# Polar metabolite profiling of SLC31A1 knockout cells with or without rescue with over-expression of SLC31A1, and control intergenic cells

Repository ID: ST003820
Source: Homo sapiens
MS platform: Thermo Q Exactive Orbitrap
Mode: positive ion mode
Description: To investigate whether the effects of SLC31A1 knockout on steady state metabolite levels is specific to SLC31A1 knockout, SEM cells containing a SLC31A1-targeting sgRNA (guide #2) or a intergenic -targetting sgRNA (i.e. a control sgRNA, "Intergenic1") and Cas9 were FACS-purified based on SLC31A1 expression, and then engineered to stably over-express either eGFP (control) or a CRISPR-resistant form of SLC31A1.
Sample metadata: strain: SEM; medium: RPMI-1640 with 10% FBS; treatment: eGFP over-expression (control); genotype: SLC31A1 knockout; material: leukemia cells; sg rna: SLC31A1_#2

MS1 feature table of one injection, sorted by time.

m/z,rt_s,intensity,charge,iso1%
184.096,589,2.0e6,-,-
184.101,589,2.0e6,-,-
399.130,589,1.6e6,-,-
184.345,589,9.8e5,-,-
183.800,589,6.7e5,-,-
284.032,589,6.3e5,-,-
148.065,590,2.2e6,-,-
148.055,590,1.6e6,-,-
184.012,590,1.2e6,-,-
184.133,590,1.1e6,-,-
85.028,590,4.4e5,-,-
184.055,592,2.0e6,-,-
366.024,592,1.6e6,-,-
149.057,592,1.3e6,-,-
264.055,592,1.2e6,-,-
136.064,592,9.7e5,-,-
207.059,592,9.1e5,-,-
265.079,592,7.0e5,-,-
131.034,594,1.2e6,-,-
288.047,594,8.8e5,-,-
353.096,594,7.8e5,-,-
91.784,594,5.2e5,-,-
80.973,594,4.8e5,-,-
340.028,595,2.1e6,-,-
263.049,595,1.8e6,-,-
367.164,595,1.8e6,-,-
399.075,595,1.2e6,-,-
166.026,595,9.3e5,-,-
71.073,595,7.4e5,-,-
148.108,595,6.4e5,-,-
184.057,597,2.5e6,-,-
220.081,597,2.3e6,-,-
184.013,597,1.0e6,-,-
355.068,597,5.9e5,-,-
184.044,598,1.8e6,-,-
184.346,598,6.2e5,-,-
710.117,602,1.1e6,-,-
378.069,602,8.2e5,-,-
691.138,602,7.1e5,-,-
364.073,602,6.3e5,-,-
336.140,602,6.1e5,-,-
137.064,602,4.3e5,-,-
139.055,603,1.6e6,-,-
144.065,603,9.8e5,-,-
602.029,603,4.5e5,-,-
81.045,603,4.4e5,-,-
113.071,603,3.7e5,-,-
530.055,603,3.3e5,-,-
162.076,605,2.3e6,-,-
140.011,605,1.9e6,-,-
376.027,605,5.4e5,-,-
475.095,605,4.8e5,-,-
442.050,605,3.6e5,-,-
611.102,605,3.5e5,-,-
126.266,605,2.8e5,-,-
148.080,605,2.2e5,-,-
134.045,606,2.1e6,-,-
216.098,606,1.0e6,-,-
143.154,606,5.3e5,-,-
258.984,606,4.9e5,-,-
250.998,606,4.7e5,-,-
716.157,606,4.1e5,-,-
313.176,606,2.1e5,-,-
234.108,608,8.5e5,-,-
195.003,608,5.7e5,-,-
468.017,608,4.4e5,-,-
304.051,608,3.1e5,-,-
321.054,609,1.6e6,1,19
190.071,609,1.3e6,-,-
448.048,609,6.3e5,-,-
208.082,609,5.8e5,-,-
450.006,609,5.6e5,-,-
280.103,609,5.3e5,-,-
932.098,609,4.2e5,-,-
321.093,609,3.0e5,-,-
489.188,609,2.9e5,-,-
145.985,609,2.1e5,-,-
491.033,611,1.4e6,1,30
450.019,611,1.2e6,-,-
111.055,611,8.4e5,-,-
277.151,611,8.0e5,-,-
118.065,611,6.1e5,-,-
261.072,611,5.9e5,-,-
760.585,611,5.0e5,1,58
175.071,611,4.9e5,-,-
291.130,611,4.5e5,-,-
348.070,611,3.7e5,-,-
506.015,611,3.5e5,-,-
258.663,611,3.1e5,-,-
293.098,611,3.1e5,-,-
134.081,611,2.5e5,-,-
532.011,611,2.3e5,-,-
117.074,611,2.0e5,-,-
271.104,613,7.6e5,-,-
166.063,613,4.4e5,-,-
116.082,613,4.0e5,-,-
189.087,613,3.1e5,-,-
328.125,613,3.0e5,-,-
164.055,613,3.0e5,-,-
172.072,613,2.8e5,-,-
172.060,613,2.5e5,-,-
310.113,613,2.3e5,-,-
117.139,613,2.3e5,-,-
213.087,613,2.2e5,-,-
262.092,613,2.1e5,-,-
124.059,613,1.9e5,-,-
100.076,613,1.8e5,-,-
431.073,614,5.1e5,-,-
112.051,614,4.9e5,-,-
105.110,614,3.4e5,-,-
114.055,614,2.9e5,-,-
308.064,614,2.8e5,-,-
199.071,614,2.8e5,-,-
139.050,614,2.7e5,-,-
96.081,614,2.6e5,-,-
577.090,614,2.0e5,-,-
259.092,616,2.1e6,1,13
275.135,616,1.0e6,-,-
757.090,616,9.3e5,1,32
128.082,616,3.6e5,-,-
290.269,616,3.5e5,-,-
99.055,616,2.9e5,-,-
241.155,616,2.5e5,-,-
315.059,616,2.2e5,-,-
192.067,616,2.2e5,-,-
178.071,616,2.0e5,-,-
165.088,617,2.3e6,-,-
205.082,617,1.9e6,1,9
296.064,617,1.7e6,-,-
138.055,617,1.3e6,-,-
405.010,617,9.8e5,-,-
324.059,617,6.9e5,-,-
422.036,617,6.6e5,-,-
142.050,617,5.9e5,-,-
273.119,617,4.8e5,-,-
212.043,617,4.7e5,-,-
325.043,617,4.4e5,-,-
625.116,617,3.9e5,-,-
214.180,617,2.3e5,-,-
210.087,617,2.3e5,-,-
134.118,617,2.2e5,-,-
210.035,617,2.0e5,-,-
365.122,617,1.9e5,-,-
174.149,617,1.8e5,-,-
156.991,617,1.8e5,-,-
244.048,617,1.8e5,-,-
131.162,617,1.7e5,-,-
630.072,619,1.1e6,1,24
166.064,619,5.9e5,-,-
652.053,619,3.5e5,-,-
167.068,619,2.8e5,-,-
166.081,619,2.3e5,-,-
238.092,619,1.9e5,-,-
121.069,619,1.7e5,-,-
166.014,619,1.7e5,-,-
270.045,621,6.7e5,-,-
114.066,621,4.7e5,-,-
615.155,621,4.5e5,1,30
217.082,621,3.2e5,-,-
126.055,621,2.3e5,-,-
303.178,621,2.1e5,-,-
228.098,621,1.9e5,-,-
274.092,621,1.9e5,-,-
146.092,622,6.3e5,-,-
129.066,622,3.5e5,-,-
249.108,622,2.6e5,-,-
250.051,622,2.0e5,-,-
129.139,624,7.4e5,-,-
167.045,624,5.2e5,-,-
204.098,624,5.2e5,-,-
89.107,624,4.4e5,-,-
78.055,624,3.2e5,-,-
124.041,624,2.3e5,-,-
186.087,624,1.8e5,-,-
152.082,624,1.7e5,-,-
260.053,625,4.3e5,-,-
118.079,625,3.5e5,-,-
305.146,625,2.4e5,-,-
160.108,625,2.4e5,-,-
289.103,625,2.3e5,-,-
112.095,625,1.8e5,-,-
125.090,625,1.8e5,-,-
276.119,627,8.2e5,-,-
222.051,627,5.6e5,-,-
262.151,627,3.3e5,-,-
213.048,627,3.2e5,-,-
171.040,629,2.6e6,1,6
255.065,629,4.2e5,-,-
431.385,629,2.7e5,-,-
492.009,629,2.6e5,-,-
207.124,629,2.6e5,-,-
200.049,629,2.2e5,-,-
397.166,629,2.1e5,-,-
236.124,629,1.9e5,-,-
255.009,629,1.8e5,-,-
374.120,629,1.7e5,-,-
191.066,630,1.4e6,-,-
230.066,630,3.3e5,-,-
244.093,630,2.5e5,-,-
348.011,630,2.2e5,-,-
204.134,630,2.2e5,-,-
273.254,630,1.9e5,-,-
211.071,632,3.2e5,-,-
137.071,632,2.4e5,-,-
274.975,632,2.2e5,-,-
294.082,632,2.0e5,-,-
153.066,632,2.0e5,-,-
149.055,632,1.9e5,-,-
349.055,633,1.4e6,1,12
275.087,633,9.1e5,-,-
277.139,633,8.1e5,-,-
137.046,633,7.3e5,-,-
235.092,633,6.7e5,-,-
347.167,633,3.6e5,-,-
173.056,633,3.5e5,-,-
215.066,633,3.2e5,-,-
278.087,633,2.9e5,-,-
101.071,633,2.6e5,-,-
73.076,633,2.4e5,-,-
210.061,633,2.4e5,-,-
214.082,633,2.2e5,-,-
371.037,633,2.2e5,-,-
156.029,633,1.8e5,-,-
306.082,633,1.8e5,-,-
97.076,633,1.8e5,-,-
140.045,633,1.7e5,-,-
217.191,633,1.7e5,-,-
254.087,635,2.4e6,1,9
155.081,635,2.2e6,1,8
224.076,635,1.7e6,1,9
190.107,635,1.3e6,-,-
232.140,635,7.6e5,-,-
206.066,635,6.8e5,-,-
187.071,635,6.6e5,-,-
172.108,635,6.6e5,-,-
209.003,635,6.5e5,-,-
231.011,635,4.8e5,-,-
192.087,635,4.4e5,-,-
171.149,635,4.3e5,-,-
245.077,635,3.7e5,-,-
294.054,635,3.4e5,-,-
277.103,635,3.1e5,-,-
276.071,635,3.0e5,-,-
232.045,635,2.8e5,-,-
263.087,635,2.7e5,-,-
252.993,635,2.7e5,-,-
249.045,635,2.5e5,-,-
203.066,635,2.2e5,-,-
218.066,635,2.1e5,-,-
482.998,635,2.0e5,-,-
200.164,635,2.0e5,-,-
122.084,635,2.0e5,-,-
177.087,635,1.9e5,-,-
284.098,637,1.0e6,-,-
262.103,637,9.5e5,-,-
260.077,637,7.8e5,-,-
164.008,637,5.9e5,-,-
216.098,637,5.2e5,-,-
394.012,637,2.6e5,-,-
112.039,637,2.5e5,-,-
279.159,637,2.2e5,-,-
201.087,637,2.1e5,-,-
230.077,637,1.7e5,-,-
220.004,638,3.1e5,-,-
202.082,640,4.2e5,-,-
711.864,640,1.8e5,-,-
221.077,642,1.1e6,-,-
219.098,642,6.6e5,-,-
204.050,642,5.3e5,-,-
215.103,642,2.0e5,-,-
153.000,643,1.5e6,-,-
338.076,643,8.6e5,-,-
501.030,643,6.4e5,1,24
207.061,643,5.2e5,-,-
314.075,643,3.7e5,-,-
314.108,643,3.0e5,-,-
475.096,643,2.1e5,-,-
186.040,643,2.0e5,-,-
504.966,643,1.9e5,-,-
218.125,645,5.4e5,-,-
243.026,645,2.3e5,-,-
183.040,645,1.8e5,-,-
142.948,646,2.7e5,-,-
128.034,648,5.2e5,-,-
365.998,648,4.1e5,-,-
203.007,648,2.7e5,-,-
766.547,650,5.2e5,-,-
76.076,650,4.7e5,-,-
228.050,650,3.8e5,-,-
168.011,650,2.6e5,-,-
988.114,650,2.5e5,-,-
199.035,650,2.3e5,-,-
253.057,650,1.9e5,-,-
198.040,650,1.7e5,-,-
335.074,651,2.2e6,-,-
260.197,651,9.5e5,1,14
906.100,651,3.7e5,-,-
127.050,651,3.6e5,-,-
357.056,651,3.2e5,-,-
271.056,651,2.8e5,-,-
176.055,651,2.6e5,-,-
987.914,651,2.4e5,-,-
189.123,651,2.3e5,-,-
905.737,651,2.2e5,-,-
274.103,651,2.2e5,-,-
150.998,651,2.0e5,-,-
200.055,651,1.9e5,-,-
249.072,651,1.9e5,-,-
386.096,651,1.7e5,-,-
171.040,653,2.3e6,1,7
231.061,653,9.5e5,-,-
248.088,653,7.4e5,-,-
290.146,653,5.3e5,-,-
184.065,653,4.9e5,-,-
184.066,653,4.9e5,-,-
158.092,653,4.3e5,-,-
906.282,653,2.6e5,-,-
194.066,653,2.5e5,-,-
213.051,653,2.4e5,-,-
222.061,653,2.4e5,-,-
155.045,653,2.4e5,-,-
184.084,653,2.3e5,-,-
260.087,653,2.0e5,-,-
285.094,653,1.8e5,-,-
223.075,654,2.4e6,-,-
110.071,654,1.0e6,-,-
766.624,654,7.2e5,-,-
272.088,654,5.5e5,-,-
141.066,654,5.3e5,-,-
280.066,654,4.9e5,-,-
712.153,654,4.5e5,-,-
391.102,654,4.5e5,-,-
231.011,654,4.0e5,-,-
264.072,654,3.1e5,-,-
244.079,654,3.0e5,-,-
258.072,654,2.9e5,-,-
261.121,654,2.7e5,-,-
157.061,654,2.4e5,-,-
243.061,654,2.2e5,-,-
232.082,654,2.1e5,-,-
167.082,654,2.1e5,-,-
308.090,654,2.1e5,-,-
285.072,654,2.0e5,-,-
824.594,654,1.9e5,-,-
156.042,654,1.9e5,-,-
288.083,654,1.8e5,-,-
219.061,654,1.8e5,-,-
305.098,654,1.7e5,-,-
234.077,656,8.7e5,-,-
766.855,656,7.5e5,-,-
389.131,656,6.9e5,-,-
766.778,656,6.7e5,-,-
618.576,656,6.3e5,-,-
273.072,656,6.1e5,-,-
194.118,656,5.9e5,-,-
360.140,656,5.3e5,-,-
766.932,656,5.3e5,-,-
830.843,656,4.9e5,-,-
906.009,656,4.4e5,-,-
206.113,656,4.2e5,-,-
712.223,656,4.1e5,-,-
187.035,656,3.8e5,-,-
386.146,656,2.8e5,-,-
340.028,656,2.7e5,-,-
170.058,656,2.6e5,-,-
262.139,656,2.6e5,-,-
905.918,656,2.5e5,-,-
246.061,656,2.3e5,-,-
161.056,656,2.0e5,-,-
290.098,656,1.8e5,-,-
201.051,658,1.6e6,1,7
618.450,658,1.1e6,-,-
205.155,658,7.9e5,-,-
823.263,658,5.0e5,-,-
304.162,658,4.2e5,-,-
229.046,658,3.7e5,-,-
234.061,658,2.7e5,-,-
711.863,658,2.4e5,-,-
252.071,658,2.4e5,-,-
725.926,658,2.4e5,-,-
242.077,658,2.4e5,-,-
708.939,658,2.2e5,-,-
710.036,659,2.3e6,1,29
705.797,659,1.8e6,1,31
447.068,659,1.5e6,1,16
823.931,659,1.1e6,-,-
324.059,659,1.0e6,-,-
238.056,659,9.0e5,-,-
830.508,659,6.7e5,-,-
712.079,659,6.0e5,-,-
830.677,659,5.5e5,-,-
192.050,659,5.3e5,-,-
712.008,659,5.2e5,-,-
746.099,659,5.2e5,-,-
824.264,659,4.9e5,-,-
244.067,659,2.9e5,-,-
213.094,659,1.7e5,-,-
627.950,661,1.4e6,1,28
830.758,661,6.2e5,-,-
766.470,661,4.3e5,-,-
